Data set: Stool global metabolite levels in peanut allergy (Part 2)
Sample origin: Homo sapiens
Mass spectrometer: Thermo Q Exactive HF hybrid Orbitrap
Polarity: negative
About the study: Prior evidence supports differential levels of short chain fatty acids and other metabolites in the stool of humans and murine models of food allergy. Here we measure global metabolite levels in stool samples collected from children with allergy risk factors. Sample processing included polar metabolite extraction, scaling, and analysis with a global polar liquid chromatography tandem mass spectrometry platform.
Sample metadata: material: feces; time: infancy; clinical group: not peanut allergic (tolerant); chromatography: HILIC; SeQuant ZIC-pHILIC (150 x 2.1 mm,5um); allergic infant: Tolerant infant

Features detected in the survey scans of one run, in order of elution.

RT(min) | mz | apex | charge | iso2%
22.44 | 122.967 | 1.5e5 | - | -
22.44 | 89.039 | 6.5e4 | - | -
22.46 | 94.963 | 4.1e4 | - | -
22.50 | 121.029 | 1.5e5 | - | -
22.50 | 93.018 | 3.9e4 | - | -
22.53 | 202.918 | 4.9e4 | - | -
22.53 | 129.055 | 4.0e4 | - | -
22.53 | 76.969 | 4.0e4 | - | -
22.53 | 159.092 | 3.4e4 | - | -
22.55 | 94.963 | 3.7e4 | - | -
22.57 | 117.019 | 5.4e4 | - | -
22.59 | 89.008 | 5.9e4 | - | -
22.63 | 235.904 | 1.3e5 | - | -
22.63 | 89.038 | 6.4e4 | - | -
22.63 | 129.091 | 3.5e4 | - | -
22.65 | 96.976 | 4.0e4 | - | -
22.78 | 80.011 | 4.5e4 | - | -
22.80 | 91.039 | 7.0e4 | - | -
22.80 | 305.874 | 5.4e4 | - | -
22.80 | 117.018 | 5.0e4 | - | -
22.82 | 105.935 | 4.3e4 | - | -
22.87 | 255.901 | 1.2e5 | - | -
22.89 | 96.959 | 3.6e4 | - | -
22.95 | 165.040 | 3.7e4 | - | -
22.95 | 92.033 | 3.4e4 | - | -
22.98 | 91.039 | 7.0e4 | - | -
22.98 | 93.018 | 3.9e4 | - | -
23.00 | 89.008 | 6.0e4 | - | -
23.02 | 285.878 | 6.1e4 | - | -
23.06 | 101.023 | 4.7e4 | - | -
23.08 | 93.018 | 5.3e4 | - | -
23.13 | 89.008 | 6.8e4 | - | -
23.13 | 161.045 | 4.1e4 | - | -
23.15 | 88.039 | 4.7e4 | - | -
23.15 | 94.963 | 4.6e4 | - | -
23.19 | 117.018 | 5.0e4 | - | -
23.23 | 105.935 | 3.8e4 | - | -
23.25 | 89.038 | 6.6e4 | - | -
23.25 | 89.008 | 5.1e4 | - | -
23.28 | 101.023 | 3.4e4 | - | -
23.28 | 96.959 | 3.4e4 | - | -
23.30 | 93.018 | 4.8e4 | - | -
23.30 | 116.928 | 4.0e4 | - | -
23.32 | 89.039 | 5.6e4 | - | -
23.32 | 94.963 | 4.0e4 | - | -
23.43 | 98.024 | 3.6e4 | - | -
23.43 | 92.033 | 3.6e4 | - | -
23.51 | 232.896 | 4.8e4 | - | -
23.54 | 129.055 | 4.4e4 | - | -
23.54 | 174.985 | 3.5e4 | - | -
23.56 | 93.018 | 4.4e4 | - | -
23.56 | 105.935 | 4.2e4 | - | -
23.56 | 96.976 | 3.7e4 | - | -
23.62 | 130.087 | 9.8e4 | - | -
23.64 | 338.860 | 5.7e4 | - | -
23.69 | 116.928 | 3.6e4 | - | -
23.73 | 89.009 | 5.2e4 | - | -
23.73 | 94.963 | 4.3e4 | - | -
23.75 | 122.967 | 1.2e5 | - | -
23.77 | 96.976 | 3.6e4 | - | -
23.79 | 93.018 | 3.9e4 | - | -
23.79 | 96.959 | 3.7e4 | - | -
23.79 | 94.963 | 3.6e4 | - | -
23.81 | 143.107 | 2.4e5 | 1 | -
23.81 | 115.076 | 1.9e5 | - | -
23.81 | 171.138 | 8.4e4 | - | -
23.81 | 252.892 | 6.9e4 | - | -
23.81 | 129.091 | 4.5e4 | - | -
23.81 | 74.993 | 4.3e4 | - | -
23.84 | 101.023 | 4.3e4 | - | -
23.86 | 89.039 | 5.9e4 | - | -
23.90 | 87.008 | 5.9e4 | - | -
23.90 | 117.018 | 4.8e4 | - | -
23.94 | 157.123 | 1.9e5 | - | -
23.94 | 121.029 | 1.6e5 | - | -
23.94 | 93.018 | 3.9e4 | - | -
23.94 | 105.935 | 3.9e4 | - | -
23.94 | 128.035 | 3.4e4 | - | -
23.96 | 388.834 | 5.0e4 | - | -
23.96 | 101.023 | 4.6e4 | - | -
23.96 | 165.040 | 4.4e4 | - | -
24.01 | 96.976 | 3.7e4 | - | -
24.03 | 92.033 | 3.4e4 | - | -
24.05 | 129.055 | 4.2e4 | - | -
24.09 | 93.018 | 3.5e4 | - | -
24.16 | 91.039 | 7.0e4 | - | -
24.16 | 89.038 | 6.6e4 | - | -
24.20 | 122.967 | 1.3e5 | - | -
24.20 | 89.039 | 4.7e4 | - | -
24.22 | 117.018 | 4.9e4 | - | -
24.25 | 93.018 | 3.9e4 | - | -
24.25 | 92.033 | 3.6e4 | - | -
24.31 | 89.039 | 5.2e4 | - | -
24.40 | 89.008 | 6.6e4 | - | -
24.44 | 166.054 | 7.9e4 | - | -
24.46 | 101.060 | 1.2e5 | - | -
24.46 | 89.008 | 6.7e4 | - | -
24.46 | 88.039 | 5.0e4 | - | -
24.46 | 93.018 | 4.5e4 | - | -
24.46 | 94.963 | 4.4e4 | - | -
24.46 | 128.035 | 3.6e4 | - | -
24.48 | 134.960 | 2.5e5 | - | -
24.53 | 89.038 | 6.9e4 | - | -
24.57 | 122.967 | 1.4e5 | - | -
24.57 | 89.008 | 6.8e4 | - | -
24.60 | 117.018 | 4.0e4 | - | -
24.62 | 172.957 | 6.5e4 | - | -
24.66 | 96.976 | 4.0e4 | - | -
24.68 | 89.039 | 6.4e4 | - | -
24.71 | 93.018 | 3.9e4 | - | -
24.73 | 94.963 | 4.3e4 | - | -
24.83 | 101.060 | 1.1e5 | - | -
24.83 | 91.039 | 6.6e4 | - | -
24.83 | 89.038 | 6.0e4 | - | -
24.86 | 96.976 | 4.0e4 | - | -
24.88 | 101.023 | 4.7e4 | - | -
24.90 | 94.963 | 3.8e4 | - | -
24.92 | 80.011 | 6.3e4 | - | -
24.92 | 93.018 | 4.9e4 | - | -
24.99 | 328.879 | 1.1e5 | 1 | -
25.01 | 117.018 | 5.5e4 | - | -
25.01 | 105.935 | 3.8e4 | - | -
25.07 | 308.883 | 8.1e4 | - | -
25.07 | 361.865 | 5.7e4 | - | -
25.10 | 166.054 | 7.9e4 | - | -
25.10 | 341.868 | 6.9e4 | - | -
25.10 | 94.963 | 4.0e4 | - | -
25.14 | 92.021 | 8.1e4 | 1 | -
25.14 | 89.039 | 7.4e4 | - | -
25.18 | 105.935 | 4.0e4 | - | -
25.18 | 93.018 | 3.6e4 | - | -
25.22 | 80.011 | 9.9e4 | - | -
25.22 | 96.976 | 3.6e4 | - | -
25.31 | 394.851 | 1.3e5 | - | -
25.31 | 89.008 | 7.2e4 | - | -
25.31 | 434.843 | 5.5e4 | - | -
25.31 | 93.018 | 3.9e4 | - | -
25.33 | 447.833 | 4.5e4 | - | -
25.33 | 101.980 | 4.3e4 | - | -
25.35 | 467.829 | 3.4e4 | - | -
25.42 | 129.055 | 5.0e4 | - | -
25.42 | 101.023 | 3.9e4 | - | -
25.44 | 89.008 | 6.7e4 | - | -
25.46 | 100.966 | 4.2e4 | - | -
25.48 | 89.038 | 7.0e4 | - | -
25.48 | 93.018 | 3.9e4 | - | -
25.53 | 80.011 | 1.4e5 | - | -
25.55 | 89.039 | 7.3e4 | - | -
25.55 | 94.963 | 3.8e4 | - | -
25.57 | 101.003 | 4.5e4 | - | -
25.57 | 172.957 | 4.1e4 | - | -
25.57 | 174.985 | 3.6e4 | - | -
25.57 | 105.935 | 3.5e4 | - | -
25.59 | 80.011 | 1.3e5 | - | -
25.61 | 258.909 | 4.9e4 | - | -
25.61 | 96.976 | 3.6e4 | - | -
25.64 | 238.913 | 5.8e4 | - | -
25.64 | 414.847 | 4.7e4 | - | -
25.64 | 88.039 | 4.4e4 | - | -
25.64 | 101.980 | 4.0e4 | - | -
25.66 | 89.038 | 6.6e4 | - | -
25.66 | 92.033 | 4.2e4 | - | -
25.68 | 80.011 | 1.4e5 | - | -
25.70 | 165.040 | 4.3e4 | - | -
25.72 | 117.019 | 9.2e4 | - | -
25.72 | 500.815 | 6.2e4 | - | -
25.74 | 96.976 | 3.4e4 | - | -
25.76 | 100.966 | 4.7e4 | - | -
25.76 | 93.018 | 4.0e4 | - | -
25.81 | 344.877 | 1.3e5 | - | -
25.81 | 89.039 | 7.8e4 | - | -
25.83 | 157.123 | 1.9e5 | - | -
25.83 | 98.966 | 3.5e4 | - | -
25.85 | 88.039 | 5.4e4 | - | -
25.90 | 311.891 | 9.4e4 | - | -
25.92 | 89.008 | 7.7e4 | - | -
25.92 | 101.023 | 3.9e4 | - | -
25.94 | 364.873 | 8.9e4 | - | -
25.94 | 91.039 | 7.7e4 | - | -
25.94 | 105.935 | 4.6e4 | - | -
25.96 | 93.018 | 4.6e4 | - | -
25.98 | 450.841 | 5.9e4 | - | -
25.98 | 129.055 | 5.0e4 | - | -
26.03 | 87.008 | 5.6e4 | - | -
26.03 | 93.018 | 4.7e4 | - | -
26.05 | 397.859 | 8.0e4 | - | -
26.07 | 121.029 | 1.6e5 | - | -
26.07 | 101.980 | 5.6e4 | - | -
26.09 | 101.003 | 9.0e4 | - | -
26.09 | 124.001 | 4.1e4 | - | -
26.09 | 105.935 | 3.4e4 | - | -
26.11 | 417.855 | 7.8e4 | - | -
26.11 | 92.033 | 4.1e4 | - | -
26.11 | 503.823 | 4.0e4 | - | -
26.16 | 89.038 | 8.6e4 | - | -
26.16 | 101.023 | 4.0e4 | - | -
26.18 | 101.003 | 1.5e5 | - | -
26.18 | 74.990 | 7.5e4 | - | -
26.18 | 145.006 | 7.1e4 | - | -
26.18 | 166.995 | 5.6e4 | - | -
